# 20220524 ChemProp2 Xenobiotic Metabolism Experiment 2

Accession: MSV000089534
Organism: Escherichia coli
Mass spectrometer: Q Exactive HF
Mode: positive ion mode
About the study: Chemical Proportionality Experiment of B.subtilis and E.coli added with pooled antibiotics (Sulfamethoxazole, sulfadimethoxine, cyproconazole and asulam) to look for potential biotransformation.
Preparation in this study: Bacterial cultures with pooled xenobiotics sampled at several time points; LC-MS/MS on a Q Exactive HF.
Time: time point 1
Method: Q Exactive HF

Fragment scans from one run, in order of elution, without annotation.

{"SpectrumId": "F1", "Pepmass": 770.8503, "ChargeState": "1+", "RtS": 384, "peak_list": [[90.9769, 58.0], [158.9641, 60.3], [219.7785, 34.4], [226.9514, 100.0], [271.2644, 4.5], [362.9270, 8.0], [730.9855, 4.6]]}

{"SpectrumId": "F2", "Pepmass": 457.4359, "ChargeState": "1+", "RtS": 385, "peak_list": [[57.0705, 20.8], [74.0970, 100.0], [96.9173, 7.1], [127.1615, 7.0], [130.1220, 7.1], [131.0620, 7.9], [184.8883, 13.1], [220.9816, 43.0], [251.0583, 7.4], [289.0994, 10.0], [345.1603, 12.2], [401.2216, 22.2]]}

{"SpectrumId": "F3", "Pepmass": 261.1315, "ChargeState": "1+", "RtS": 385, "peak_list": [[70.0655, 10.4], [72.0974, 2.8], [135.0025, 4.4], [136.0756, 10.8], [194.1941, 3.3], [224.8584, 9.2], [261.1304, 100.0]]}

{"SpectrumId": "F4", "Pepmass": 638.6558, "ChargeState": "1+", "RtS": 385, "peak_list": [[74.0970, 35.4], [217.9061, 49.4], [281.2942, 27.0], [282.2785, 94.2], [299.3049, 20.8], [303.3409, 5.8], [309.3251, 29.2], [310.3099, 100.0], [327.3361, 22.0], [565.5652, 11.7]]}

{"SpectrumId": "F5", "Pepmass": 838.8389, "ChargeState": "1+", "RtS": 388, "peak_list": [[63.9860, 4.9], [89.8978, 5.1], [90.9772, 51.6], [99.8714, 4.9], [106.1320, 5.7], [158.9639, 46.5], [218.0128, 20.8], [218.0396, 42.1], [226.9514, 100.0], [285.9008, 5.3], [303.3332, 7.9], [362.9263, 21.3], [390.8207, 5.2]]}

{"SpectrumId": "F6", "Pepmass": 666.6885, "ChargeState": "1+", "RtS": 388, "peak_list": [[74.0970, 19.3], [90.9772, 10.9], [106.9696, 3.9], [224.8733, 11.3], [288.0761, 4.5], [309.3263, 19.3], [310.3099, 100.0], [311.2933, 11.8], [315.1148, 5.1], [327.3362, 16.7], [381.3794, 5.8]]}

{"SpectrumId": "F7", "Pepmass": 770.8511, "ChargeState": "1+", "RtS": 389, "peak_list": [[90.9770, 60.6], [124.8803, 3.3], [158.9640, 59.9], [226.9514, 100.0], [253.9610, 3.9], [294.9387, 5.0], [362.9249, 8.5]]}

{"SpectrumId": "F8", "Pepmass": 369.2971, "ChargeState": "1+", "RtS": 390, "peak_list": [[63.9225, 5.0], [96.9218, 8.2], [184.8882, 10.4], [224.8546, 10.3], [303.3346, 5.9], [369.2979, 100.0]]}

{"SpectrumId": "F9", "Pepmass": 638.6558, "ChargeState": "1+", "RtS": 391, "peak_list": [[57.0707, 4.2], [74.0970, 34.4], [80.9486, 3.4], [109.0895, 3.1], [220.2160, 19.2], [281.2943, 29.4], [282.2788, 97.2], [299.3053, 27.6], [303.3145, 4.0], [309.3260, 23.3], [310.3100, 100.0], [327.3356, 22.4], [484.0486, 3.5], [565.5668, 10.2]]}

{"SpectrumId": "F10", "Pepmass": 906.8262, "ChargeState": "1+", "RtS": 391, "peak_list": [[70.0024, 5.1], [90.9771, 41.6], [135.8395, 6.0], [158.9642, 62.4], [196.1346, 5.5], [224.8573, 17.1], [226.9512, 100.0], [362.9265, 27.0]]}

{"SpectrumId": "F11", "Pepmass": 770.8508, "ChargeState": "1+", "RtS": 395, "peak_list": [[90.9770, 71.1], [98.0520, 3.5], [104.1073, 7.3], [158.9639, 67.1], [226.9513, 100.0], [293.0434, 4.1], [304.9520, 4.1], [362.9252, 5.2], [449.0903, 3.9], [612.8757, 3.9]]}

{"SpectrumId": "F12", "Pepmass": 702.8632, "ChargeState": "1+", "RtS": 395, "peak_list": [[84.0711, 3.4], [89.0598, 4.1], [90.9771, 75.5], [158.9639, 66.2], [226.9513, 100.0], [275.7418, 3.4], [324.7100, 2.9], [362.9251, 4.2], [444.5308, 2.9], [466.4666, 3.1]]}

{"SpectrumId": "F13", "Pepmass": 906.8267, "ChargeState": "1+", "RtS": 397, "peak_list": [[81.0205, 5.3], [90.0614, 5.9], [90.9771, 37.8], [158.9638, 37.7], [160.1549, 6.2], [226.9514, 100.0], [339.2931, 6.3], [352.2199, 7.7], [362.9240, 25.6], [366.7343, 7.9], [430.9106, 10.0]]}

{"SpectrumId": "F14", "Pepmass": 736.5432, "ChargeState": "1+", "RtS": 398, "peak_list": [[57.0705, 12.6], [74.0970, 100.0], [85.0646, 2.2], [90.9765, 2.1], [147.1283, 2.0], [215.0895, 2.1], [289.9537, 2.0], [383.1397, 3.8], [439.2019, 7.6], [495.2685, 11.3], [551.3248, 4.6], [607.3960, 2.4], [654.1746, 2.1]]}

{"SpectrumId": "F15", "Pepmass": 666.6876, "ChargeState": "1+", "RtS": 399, "peak_list": [[57.0705, 3.3], [74.0970, 19.1], [90.9769, 4.8], [158.9636, 3.1], [192.2021, 3.0], [218.0115, 14.8], [218.0387, 16.2], [292.8283, 3.1], [303.3290, 7.0], [309.3269, 22.1], [310.3103, 100.0], [311.2934, 7.5], [327.3368, 21.5], [593.5967, 3.9]]}

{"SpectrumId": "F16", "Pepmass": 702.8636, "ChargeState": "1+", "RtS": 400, "peak_list": [[67.9882, 2.7], [90.9771, 64.4], [93.9031, 2.5], [158.9641, 58.1], [217.9912, 33.7], [226.9512, 100.0], [303.3315, 4.7], [362.9254, 4.9], [474.2345, 3.7]]}

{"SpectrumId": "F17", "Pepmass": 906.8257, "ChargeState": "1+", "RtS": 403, "peak_list": [[90.9771, 47.4], [128.0945, 5.7], [158.9641, 49.3], [224.8672, 17.3], [226.9513, 100.0], [334.9269, 5.5], [362.9248, 21.4], [365.9698, 5.8], [430.9100, 9.8], [710.8492, 5.2]]}

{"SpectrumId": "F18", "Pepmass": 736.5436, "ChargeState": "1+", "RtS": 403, "peak_list": [[57.0579, 2.3], [57.0705, 14.9], [74.0970, 100.0], [90.9768, 2.7], [122.9932, 2.4], [303.3404, 3.3], [383.1422, 4.3], [399.2314, 2.5], [439.2027, 5.2], [460.7315, 2.7], [495.2648, 8.6], [500.3696, 2.9], [507.6045, 3.0], [607.3887, 3.6]]}

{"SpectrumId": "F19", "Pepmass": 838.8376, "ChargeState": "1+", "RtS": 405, "peak_list": [[90.9771, 47.7], [158.9638, 48.3], [224.8693, 9.1], [226.9512, 100.0], [246.0856, 3.8], [294.9385, 4.9], [362.9257, 16.4], [463.9475, 3.6], [696.2515, 4.1]]}

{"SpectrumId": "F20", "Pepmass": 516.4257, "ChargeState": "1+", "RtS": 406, "peak_list": [[57.0342, 3.8], [58.0658, 18.3], [59.0498, 100.0], [74.0967, 4.4], [113.0597, 14.7], [117.0905, 8.6], [146.0800, 4.0], [150.9130, 3.5], [184.8884, 4.0], [224.8605, 5.9], [254.2833, 13.0], [342.2989, 8.9], [516.4260, 5.9]]}

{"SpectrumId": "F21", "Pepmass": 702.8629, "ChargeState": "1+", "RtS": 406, "peak_list": [[63.9983, 2.0], [89.0599, 2.7], [90.9770, 64.1], [111.9381, 2.1], [114.8451, 2.5], [158.9640, 62.1], [226.9266, 5.3], [226.9514, 100.0], [235.1237, 2.6], [303.3172, 5.9], [362.9242, 3.9], [606.9600, 2.6]]}

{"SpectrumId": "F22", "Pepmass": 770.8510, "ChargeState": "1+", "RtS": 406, "peak_list": [[90.9770, 71.9], [104.1073, 4.6], [158.9640, 55.2], [204.8022, 3.9], [213.9628, 3.1], [226.9514, 100.0], [294.9376, 4.3], [303.3244, 10.9], [362.9284, 16.0], [462.7388, 3.6], [540.6614, 3.6], [688.0355, 3.6]]}

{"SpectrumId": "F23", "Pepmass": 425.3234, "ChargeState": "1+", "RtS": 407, "peak_list": [[105.8528, 4.8], [122.1456, 4.6], [218.0134, 30.6], [218.0401, 29.2], [303.3126, 7.3], [425.3238, 100.0]]}

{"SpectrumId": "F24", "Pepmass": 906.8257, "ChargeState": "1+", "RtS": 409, "peak_list": [[74.0969, 4.8], [90.0632, 5.1], [90.9771, 50.1], [150.8179, 4.3], [158.9639, 47.2], [226.9513, 100.0], [303.3372, 7.7], [362.9263, 18.0], [430.9131, 7.4], [734.4727, 4.3]]}

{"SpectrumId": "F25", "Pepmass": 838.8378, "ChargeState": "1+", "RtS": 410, "peak_list": [[90.9771, 48.8], [106.9307, 3.6], [158.9641, 52.8], [161.0699, 4.3], [178.9727, 4.1], [226.9266, 5.3], [226.9512, 100.0], [228.1392, 3.4], [294.9389, 5.9], [337.6881, 3.6], [362.9250, 11.4], [430.9112, 4.8], [461.1395, 3.4], [664.3113, 3.4]]}

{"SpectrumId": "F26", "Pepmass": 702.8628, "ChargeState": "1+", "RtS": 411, "peak_list": [[66.0489, 2.2], [90.9771, 67.5], [158.9640, 55.5], [217.9819, 21.2], [218.0076, 5.1], [226.9513, 100.0], [303.3357, 4.2], [308.3181, 2.1], [320.1781, 2.7], [362.9261, 6.9], [377.1099, 2.2], [445.8676, 2.2]]}

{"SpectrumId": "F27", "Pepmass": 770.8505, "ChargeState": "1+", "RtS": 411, "peak_list": [[90.9771, 55.8], [94.8610, 2.3], [103.9700, 2.6], [104.1074, 5.0], [158.9640, 53.7], [179.1952, 2.4], [226.9265, 4.5], [226.9514, 100.0], [226.9743, 2.9], [227.0244, 2.4], [303.3343, 7.3], [362.9251, 9.3], [367.6663, 2.4], [545.7774, 2.7]]}

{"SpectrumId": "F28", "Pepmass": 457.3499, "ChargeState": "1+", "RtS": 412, "peak_list": [[74.0971, 7.1], [117.0946, 5.2], [132.9303, 5.7], [134.8686, 4.8], [184.8887, 17.7], [218.9113, 15.9], [218.9377, 29.0], [252.8769, 9.7], [303.3363, 7.2], [310.7632, 5.7], [421.8055, 5.6], [457.3499, 100.0]]}

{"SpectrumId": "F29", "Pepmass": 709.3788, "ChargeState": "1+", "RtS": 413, "peak_list": [[161.1106, 4.1], [211.1139, 3.9], [212.1080, 3.6], [221.0639, 22.0], [258.3221, 3.8], [331.1470, 6.7], [333.0648, 5.8], [452.9873, 3.9], [471.1483, 10.5], [487.1790, 7.3], [693.3486, 35.8], [709.3793, 100.0]]}

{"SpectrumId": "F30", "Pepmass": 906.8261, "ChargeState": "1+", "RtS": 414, "peak_list": [[74.0971, 6.2], [89.0763, 3.7], [90.9772, 44.3], [158.9637, 41.4], [224.8565, 11.6], [226.9508, 100.0], [294.9357, 5.1], [362.9259, 24.6], [430.9130, 4.6], [458.2408, 5.1], [889.4837, 5.6]]}

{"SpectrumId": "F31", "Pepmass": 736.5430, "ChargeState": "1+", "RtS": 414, "peak_list": [[57.0706, 12.6], [74.0970, 100.0], [118.9836, 2.0], [119.0413, 2.1], [158.9642, 2.0], [163.0101, 2.0], [226.9514, 3.0], [383.1397, 6.0], [439.1998, 5.6], [495.2637, 10.5], [551.3260, 5.9], [607.3879, 2.9]]}

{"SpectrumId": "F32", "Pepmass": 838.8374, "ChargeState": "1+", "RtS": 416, "peak_list": [[88.9783, 2.9], [90.9770, 44.8], [158.9639, 51.8], [226.9266, 4.7], [226.9513, 100.0], [294.9375, 9.4], [303.3232, 12.2], [362.9240, 17.2], [430.9115, 4.2], [473.8348, 3.2], [491.0952, 3.7], [720.5537, 5.3]]}

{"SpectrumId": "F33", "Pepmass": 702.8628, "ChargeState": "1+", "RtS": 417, "peak_list": [[89.0600, 2.5], [90.9770, 65.5], [144.9300, 2.2], [158.9640, 57.4], [226.9511, 100.0], [303.3379, 5.0], [362.9268, 4.9]]}

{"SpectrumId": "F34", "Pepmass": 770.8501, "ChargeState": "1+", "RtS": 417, "peak_list": [[74.0972, 4.2], [89.0604, 2.4], [90.9771, 59.3], [104.1072, 5.7], [158.9641, 54.4], [217.9705, 6.6], [217.9958, 24.0], [226.9513, 100.0], [294.9385, 3.9], [303.3399, 4.0], [362.9256, 8.7], [430.9168, 2.6], [470.1996, 2.4]]}

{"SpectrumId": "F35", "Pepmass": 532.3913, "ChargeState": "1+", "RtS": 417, "peak_list": [[57.0705, 12.9], [74.0970, 100.0], [185.2013, 4.2], [233.1429, 4.7], [303.3174, 12.3], [303.3524, 5.3], [392.7177, 4.5], [532.3848, 18.9]]}

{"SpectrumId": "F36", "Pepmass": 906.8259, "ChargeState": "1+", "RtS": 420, "peak_list": [[90.9771, 39.6], [110.9542, 3.5], [125.9508, 3.7], [158.9639, 45.9], [226.9512, 100.0], [294.9374, 4.6], [362.9263, 14.6], [430.9122, 6.1]]}

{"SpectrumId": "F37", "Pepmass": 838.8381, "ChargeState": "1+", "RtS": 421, "peak_list": [[90.9771, 46.7], [121.9010, 2.9], [158.9641, 48.6], [226.9514, 100.0], [226.9763, 6.5], [277.0701, 2.8], [294.9398, 5.3], [362.9276, 18.6], [430.9134, 6.5], [504.5247, 3.0]]}

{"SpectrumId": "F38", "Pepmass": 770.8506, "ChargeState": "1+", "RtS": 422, "peak_list": [[90.9771, 68.5], [104.1072, 5.9], [158.9641, 64.5], [217.9791, 25.6], [218.0054, 3.5], [226.9513, 100.0], [252.0561, 2.2], [294.9389, 3.2], [303.3215, 4.6], [303.3557, 2.7], [362.9268, 11.2]]}

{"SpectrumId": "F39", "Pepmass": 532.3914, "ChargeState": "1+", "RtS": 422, "peak_list": [[57.0706, 8.2], [74.0970, 100.0], [277.1035, 5.5], [303.3191, 16.2], [532.3845, 17.3]]}

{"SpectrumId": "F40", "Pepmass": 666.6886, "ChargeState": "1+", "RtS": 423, "peak_list": [[57.0706, 6.9], [74.0969, 16.3], [90.9771, 10.0], [158.9641, 12.4], [217.8811, 33.2], [217.9082, 15.0], [226.9500, 6.6], [303.3265, 8.8], [309.3263, 24.8], [310.3102, 100.0], [311.2928, 10.4], [327.3363, 17.8], [593.5984, 7.8], [606.4761, 4.5]]}

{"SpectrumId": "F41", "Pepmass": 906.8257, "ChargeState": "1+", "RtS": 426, "peak_list": [[82.0240, 2.6], [90.9771, 35.5], [158.9640, 36.5], [177.1652, 3.1], [224.8453, 5.4], [224.8660, 3.3], [226.9512, 100.0], [294.9380, 4.8], [362.9278, 15.2], [430.9133, 6.6], [545.4184, 3.1], [720.8015, 2.9], [806.1658, 3.9]]}

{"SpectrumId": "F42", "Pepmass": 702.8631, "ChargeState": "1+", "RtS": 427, "peak_list": [[77.1011, 2.0], [90.9770, 71.4], [158.9640, 62.3], [226.9512, 100.0], [294.9388, 3.8], [303.3291, 3.2], [362.9258, 6.6]]}

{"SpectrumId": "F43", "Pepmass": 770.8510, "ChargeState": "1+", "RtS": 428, "peak_list": [[74.0973, 2.7], [90.9771, 62.9], [104.1075, 4.7], [158.9640, 60.2], [226.9514, 100.0], [267.9383, 2.3], [294.9415, 3.2], [303.3201, 6.6], [303.3575, 2.4], [342.2188, 2.1], [362.9269, 8.3], [505.0503, 2.4], [569.4260, 2.3], [675.2498, 2.6]]}

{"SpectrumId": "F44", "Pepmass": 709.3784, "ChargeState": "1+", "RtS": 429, "peak_list": [[57.0706, 5.2], [96.8709, 2.7], [152.0867, 2.6], [217.8579, 37.5], [303.3156, 4.1], [303.3485, 3.6], [331.1459, 4.0], [471.1515, 9.1], [487.1772, 3.1], [505.2004, 3.5], [637.2860, 3.6], [653.3181, 6.9], [693.3489, 28.0], [709.3798, 100.0]]}

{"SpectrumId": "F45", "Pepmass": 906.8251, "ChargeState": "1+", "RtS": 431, "peak_list": [[71.0606, 2.9], [74.0970, 3.7], [90.9770, 45.4], [158.9639, 54.1], [217.1059, 3.0], [219.1193, 20.9], [219.1459, 6.8], [226.9511, 100.0], [294.9371, 4.0], [303.3223, 3.8], [362.9257, 18.9], [430.9129, 4.7], [452.5332, 3.3]]}

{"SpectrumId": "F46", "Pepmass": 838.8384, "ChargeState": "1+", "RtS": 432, "peak_list": [[72.1068, 2.1], [74.0969, 3.0], [90.9771, 44.9], [129.1470, 2.2], [148.9718, 2.2], [158.9639, 47.6], [226.9513, 100.0], [294.9371, 7.3], [303.3152, 4.8], [303.3492, 2.6], [362.9262, 15.7], [430.9143, 4.1], [469.3798, 2.3], [649.9534, 2.6]]}

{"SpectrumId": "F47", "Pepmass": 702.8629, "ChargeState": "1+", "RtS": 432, "peak_list": [[90.9771, 67.0], [158.9640, 61.5], [226.9514, 100.0], [303.3193, 3.3], [303.3554, 2.3], [362.9276, 2.9]]}

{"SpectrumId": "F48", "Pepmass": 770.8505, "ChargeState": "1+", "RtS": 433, "peak_list": [[74.0967, 2.2], [90.9771, 63.1], [104.1070, 3.2], [158.9640, 59.3], [226.9514, 100.0], [294.9370, 3.0], [303.3238, 2.4], [362.9258, 10.0]]}

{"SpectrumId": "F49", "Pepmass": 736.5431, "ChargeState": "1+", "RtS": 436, "peak_list": [[57.0706, 17.1], [74.0970, 100.0], [90.9770, 2.6], [194.8168, 2.1], [303.3336, 7.4], [355.3784, 2.2], [383.1361, 2.6], [439.2020, 7.0], [495.2685, 11.2], [551.3249, 4.6], [607.3876, 3.4]]}

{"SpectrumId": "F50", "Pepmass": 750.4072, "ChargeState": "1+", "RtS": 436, "peak_list": [[68.9669, 2.7], [80.9481, 11.7], [90.9769, 6.9], [158.9643, 5.7], [216.9218, 11.7], [226.9506, 7.8], [331.1476, 3.9], [333.0668, 4.0], [471.1472, 4.8], [487.1820, 5.0], [653.3122, 4.0], [693.3483, 21.8], [709.3795, 100.0], [750.4023, 5.0]]}

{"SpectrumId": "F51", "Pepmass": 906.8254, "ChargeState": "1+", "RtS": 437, "peak_list": [[67.9431, 2.6], [90.9771, 46.7], [124.8355, 2.4], [158.9639, 46.2], [226.9512, 100.0], [238.8282, 2.5], [294.9380, 6.2], [303.3175, 7.7], [303.3531, 3.7], [342.0660, 2.9], [362.9257, 21.4], [430.9096, 8.1], [603.9062, 3.2], [697.7047, 2.8]]}

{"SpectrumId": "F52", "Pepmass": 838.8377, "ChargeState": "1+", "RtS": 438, "peak_list": [[74.0969, 3.0], [90.9770, 45.0], [158.9639, 50.2], [226.9512, 100.0], [294.9384, 7.0], [303.3413, 3.5], [362.9251, 16.3], [430.9130, 4.2], [634.4556, 2.1]]}

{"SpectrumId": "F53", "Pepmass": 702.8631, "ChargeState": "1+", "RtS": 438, "peak_list": [[90.9770, 70.0], [158.9640, 65.3], [226.9512, 100.0], [294.9391, 2.4], [303.3337, 3.3], [362.9257, 4.0]]}

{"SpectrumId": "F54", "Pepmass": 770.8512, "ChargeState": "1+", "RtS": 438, "peak_list": [[90.9771, 57.6], [104.1071, 2.8], [158.9640, 56.0], [226.9513, 100.0], [294.9394, 2.3], [362.9258, 9.6]]}

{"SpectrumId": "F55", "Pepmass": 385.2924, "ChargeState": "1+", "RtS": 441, "peak_list": [[64.9633, 5.0], [69.0701, 6.7], [97.1014, 8.3], [97.8887, 6.9], [204.0285, 6.0], [224.8519, 16.0], [224.8740, 5.7], [259.0274, 6.0], [267.8196, 5.7], [385.2929, 100.0]]}

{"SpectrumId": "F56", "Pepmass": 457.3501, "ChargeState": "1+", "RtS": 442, "peak_list": [[184.8880, 11.3], [193.2233, 6.2], [303.3451, 11.9], [457.3513, 100.0]]}

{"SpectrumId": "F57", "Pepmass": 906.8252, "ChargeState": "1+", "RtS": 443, "peak_list": [[90.9770, 43.0], [158.9639, 53.7], [171.9576, 2.4], [226.9512, 100.0], [272.3184, 2.6], [294.9377, 4.0], [303.3329, 9.8], [303.8866, 2.8], [362.9265, 20.5], [387.0827, 2.5], [430.9120, 8.8], [543.4981, 2.5], [631.3861, 2.5]]}

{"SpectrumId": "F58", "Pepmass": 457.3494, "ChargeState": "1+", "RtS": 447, "peak_list": [[74.0971, 7.6], [184.8888, 8.1], [296.2933, 6.0], [303.3305, 10.3], [457.3508, 100.0]]}

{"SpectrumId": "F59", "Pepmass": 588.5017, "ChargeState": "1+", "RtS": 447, "peak_list": [[57.0704, 10.2], [74.0970, 100.0], [303.3197, 4.7], [478.0014, 3.4]]}

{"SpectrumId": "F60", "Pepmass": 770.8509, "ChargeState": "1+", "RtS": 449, "peak_list": [[90.9770, 60.6], [104.1070, 2.4], [158.9639, 56.1], [217.9681, 6.0], [217.9948, 13.1], [226.9514, 100.0], [362.9243, 9.8]]}

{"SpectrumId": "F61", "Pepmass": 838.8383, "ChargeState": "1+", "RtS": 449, "peak_list": [[90.9770, 49.3], [158.9641, 48.7], [224.8440, 2.2], [224.8667, 5.6], [226.9513, 100.0], [294.9392, 5.2], [362.9248, 18.2], [430.9130, 5.5], [507.4342, 2.0], [547.2667, 2.0], [594.8879, 2.4]]}

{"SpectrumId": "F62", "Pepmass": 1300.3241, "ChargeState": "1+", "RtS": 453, "peak_list": [[226.9524, 6.1], [248.8992, 3.2], [303.3308, 5.1], [347.4194, 3.1], [954.7355, 3.7], [957.4033, 3.5], [1070.8160, 4.4], [1300.3210, 100.0]]}

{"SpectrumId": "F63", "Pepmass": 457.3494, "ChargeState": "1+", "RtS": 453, "peak_list": [[168.8169, 6.6], [184.8883, 11.6], [189.1268, 6.1], [303.3338, 6.2], [457.3524, 100.0]]}

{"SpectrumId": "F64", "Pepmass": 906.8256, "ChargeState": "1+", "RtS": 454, "peak_list": [[90.9770, 42.7], [158.9641, 50.7], [219.0062, 19.0], [221.1979, 2.1], [226.9512, 100.0], [247.1913, 2.1], [294.9386, 3.8], [303.3344, 3.1], [362.9263, 21.6], [430.9138, 6.1], [643.4365, 2.1]]}

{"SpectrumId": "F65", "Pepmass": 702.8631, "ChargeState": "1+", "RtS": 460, "peak_list": [[90.9770, 65.7], [158.9640, 57.7], [226.9512, 100.0], [294.9380, 2.4], [303.3134, 2.4], [303.3474, 2.0], [362.9254, 5.6]]}

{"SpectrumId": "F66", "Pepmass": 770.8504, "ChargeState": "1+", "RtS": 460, "peak_list": [[90.9770, 59.2], [104.1071, 4.2], [158.9639, 59.9], [226.9512, 100.0], [226.9889, 2.3], [294.9384, 2.4], [362.9250, 10.2]]}

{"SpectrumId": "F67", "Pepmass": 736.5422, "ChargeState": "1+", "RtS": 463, "peak_list": [[57.0705, 13.5], [74.0969, 100.0], [327.0769, 2.2], [383.1402, 3.9], [439.2026, 6.2], [495.2651, 10.4], [551.3273, 5.4], [607.3900, 3.8]]}

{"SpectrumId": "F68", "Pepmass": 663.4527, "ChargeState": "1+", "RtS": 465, "peak_list": [[55.0283, 3.6], [57.0705, 21.7], [136.0617, 38.8], [137.0650, 5.6], [147.1162, 2.8], [251.0466, 4.1], [303.3217, 5.8], [327.0781, 38.2], [327.1214, 2.6], [383.1402, 39.5], [439.2023, 60.8], [495.2654, 100.0], [551.3275, 36.0], [607.3908, 9.0]]}

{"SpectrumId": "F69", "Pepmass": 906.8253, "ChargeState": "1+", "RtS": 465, "peak_list": [[74.0970, 3.3], [90.9771, 49.2], [158.9641, 49.4], [163.8410, 2.3], [226.9513, 100.0], [294.9371, 4.1], [303.3265, 3.8], [362.9252, 22.7], [430.9116, 7.4], [580.6708, 2.1]]}

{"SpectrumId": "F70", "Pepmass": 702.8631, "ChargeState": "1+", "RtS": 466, "peak_list": [[90.9770, 62.6], [158.9640, 58.5], [226.9513, 100.0], [294.9381, 2.8], [303.3317, 3.1], [362.9254, 5.2]]}

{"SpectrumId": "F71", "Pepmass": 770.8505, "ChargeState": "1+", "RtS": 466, "peak_list": [[90.9771, 62.0], [104.1069, 3.3], [158.9640, 59.2], [226.9514, 100.0], [294.9374, 4.3], [362.9264, 9.4]]}

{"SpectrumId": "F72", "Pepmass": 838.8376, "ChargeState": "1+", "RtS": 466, "peak_list": [[74.0970, 2.8], [90.9770, 46.9], [158.9639, 48.7], [226.9514, 100.0], [294.9394, 3.8], [362.9265, 18.3], [430.9140, 4.9]]}

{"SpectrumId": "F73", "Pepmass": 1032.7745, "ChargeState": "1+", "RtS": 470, "peak_list": [[80.9485, 13.1], [90.9769, 40.0], [158.9644, 45.0], [216.9227, 53.1], [224.8461, 15.8], [226.9512, 100.0], [294.9369, 5.8], [352.8979, 25.8], [362.9259, 10.4], [378.3309, 6.5], [394.7985, 5.7], [420.8848, 19.3], [430.9149, 7.5], [504.0623, 5.8]]}

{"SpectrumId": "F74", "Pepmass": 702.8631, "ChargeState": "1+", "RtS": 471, "peak_list": [[90.9771, 65.4], [158.9640, 59.9], [226.9512, 100.0], [294.9377, 2.9], [303.3184, 2.6], [362.9248, 5.7]]}

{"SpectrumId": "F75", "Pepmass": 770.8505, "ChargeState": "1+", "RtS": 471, "peak_list": [[90.9771, 63.2], [104.1073, 2.5], [158.9640, 56.2], [226.9513, 100.0], [294.9390, 2.7], [362.9265, 8.8]]}

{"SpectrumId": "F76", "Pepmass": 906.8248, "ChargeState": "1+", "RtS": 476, "peak_list": [[90.9770, 42.3], [158.9639, 53.1], [226.9511, 100.0], [294.9381, 6.0], [303.3132, 4.0], [362.9261, 19.4], [430.9154, 8.5], [720.8961, 2.5]]}

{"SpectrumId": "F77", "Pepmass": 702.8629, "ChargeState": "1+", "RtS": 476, "peak_list": [[90.9770, 71.6], [158.9640, 62.8], [226.9512, 100.0], [294.9387, 2.8], [362.9268, 5.6]]}

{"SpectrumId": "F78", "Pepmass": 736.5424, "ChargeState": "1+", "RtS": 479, "peak_list": [[57.0706, 14.0], [74.0970, 100.0], [90.9771, 2.5], [135.0015, 2.0], [158.9642, 3.1], [226.9500, 3.1], [303.3172, 3.1], [303.3531, 2.0], [327.0786, 2.5], [383.1392, 4.1], [439.2030, 7.9], [495.2672, 10.8], [551.3252, 4.6], [607.3818, 3.3]]}

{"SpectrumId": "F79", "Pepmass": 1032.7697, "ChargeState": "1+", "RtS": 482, "peak_list": [[80.9483, 16.9], [90.9770, 44.8], [149.0184, 11.1], [158.9636, 43.6], [216.9226, 65.0], [226.9512, 100.0], [284.9930, 9.2], [294.9375, 4.9], [352.8984, 29.5], [362.9259, 14.1], [382.7914, 4.2], [420.8849, 22.7], [430.9157, 8.1], [500.0890, 4.2]]}

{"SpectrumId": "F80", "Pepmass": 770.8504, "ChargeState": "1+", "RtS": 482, "peak_list": [[90.9771, 64.1], [104.1073, 2.2], [158.9640, 59.6], [226.9513, 100.0], [294.9391, 3.2], [362.9259, 9.1]]}

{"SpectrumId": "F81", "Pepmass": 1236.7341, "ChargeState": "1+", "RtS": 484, "peak_list": [[90.9770, 24.1], [149.0180, 3.8], [158.9639, 33.1], [216.9227, 50.4], [226.9512, 100.0], [284.9094, 3.4], [294.9373, 4.2], [352.8970, 24.1], [362.9248, 14.4], [420.8840, 34.7], [430.9120, 13.3], [488.8737, 14.5], [556.8585, 10.7], [624.8461, 4.1]]}

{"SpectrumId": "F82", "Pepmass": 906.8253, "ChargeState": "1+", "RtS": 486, "peak_list": [[90.9770, 44.6], [99.0128, 2.4], [158.9640, 49.0], [217.8873, 30.7], [226.9515, 100.0], [268.0038, 2.4], [294.9388, 3.0], [303.3377, 4.1], [362.9260, 17.5], [430.9136, 8.9], [496.8751, 2.4], [546.0040, 2.7], [870.8074, 2.5], [879.3133, 2.7]]}

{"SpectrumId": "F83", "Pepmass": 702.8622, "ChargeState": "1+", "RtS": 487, "peak_list": [[80.9478, 5.5], [90.9770, 82.2], [108.0862, 4.9], [108.9792, 6.2], [158.9639, 65.3], [170.9260, 5.2], [197.0279, 5.4], [226.9511, 100.0], [443.1836, 6.7], [500.6048, 5.7]]}

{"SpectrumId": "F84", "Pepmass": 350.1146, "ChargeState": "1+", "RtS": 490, "peak_list": [[90.9770, 10.1], [129.8897, 5.3], [161.8101, 4.8], [184.9346, 4.8], [194.1201, 4.8], [227.0350, 8.3], [228.0173, 9.5], [229.0152, 7.0], [268.0617, 100.0], [309.0877, 12.2]]}

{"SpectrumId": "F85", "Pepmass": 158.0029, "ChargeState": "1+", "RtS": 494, "peak_list": [[72.0813, 4.2], [75.9360, 2.2], [78.9975, 8.2], [97.0079, 35.5], [106.9922, 22.5], [113.0600, 4.2], [125.0026, 100.0], [134.9720, 3.6], [148.0181, 5.2]]}

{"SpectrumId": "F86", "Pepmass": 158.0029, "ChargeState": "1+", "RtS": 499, "peak_list": [[72.0814, 2.0], [78.9975, 9.0], [97.0079, 36.9], [106.9922, 22.9], [125.0025, 100.0], [148.0185, 4.5]]}

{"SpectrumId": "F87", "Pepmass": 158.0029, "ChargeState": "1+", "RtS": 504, "peak_list": [[72.0814, 2.1], [78.9976, 9.2], [97.0079, 36.9], [106.9922, 22.3], [113.0599, 2.3], [125.0026, 100.0], [148.0184, 4.2]]}

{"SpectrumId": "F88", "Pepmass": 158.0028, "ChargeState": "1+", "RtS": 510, "peak_list": [[72.0813, 2.6], [78.9975, 8.9], [97.0079, 36.5], [106.9922, 22.8], [113.0598, 2.1], [125.0026, 100.0], [148.0180, 3.7]]}

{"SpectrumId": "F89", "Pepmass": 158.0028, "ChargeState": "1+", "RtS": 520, "peak_list": [[72.0814, 3.1], [78.9975, 9.5], [97.0079, 36.1], [106.9922, 22.2], [113.0600, 3.0], [125.0025, 100.0], [148.0182, 4.5]]}

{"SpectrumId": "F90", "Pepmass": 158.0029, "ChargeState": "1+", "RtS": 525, "peak_list": [[72.0813, 3.6], [78.9976, 9.9], [97.0079, 36.2], [106.9922, 23.1], [113.0598, 3.4], [125.0025, 100.0], [148.0186, 3.6]]}

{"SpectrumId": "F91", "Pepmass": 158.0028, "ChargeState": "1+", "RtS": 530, "peak_list": [[72.0815, 4.0], [78.9976, 8.3], [97.0079, 33.8], [106.9922, 22.6], [113.0598, 3.6], [125.0026, 100.0], [148.0184, 3.5]]}
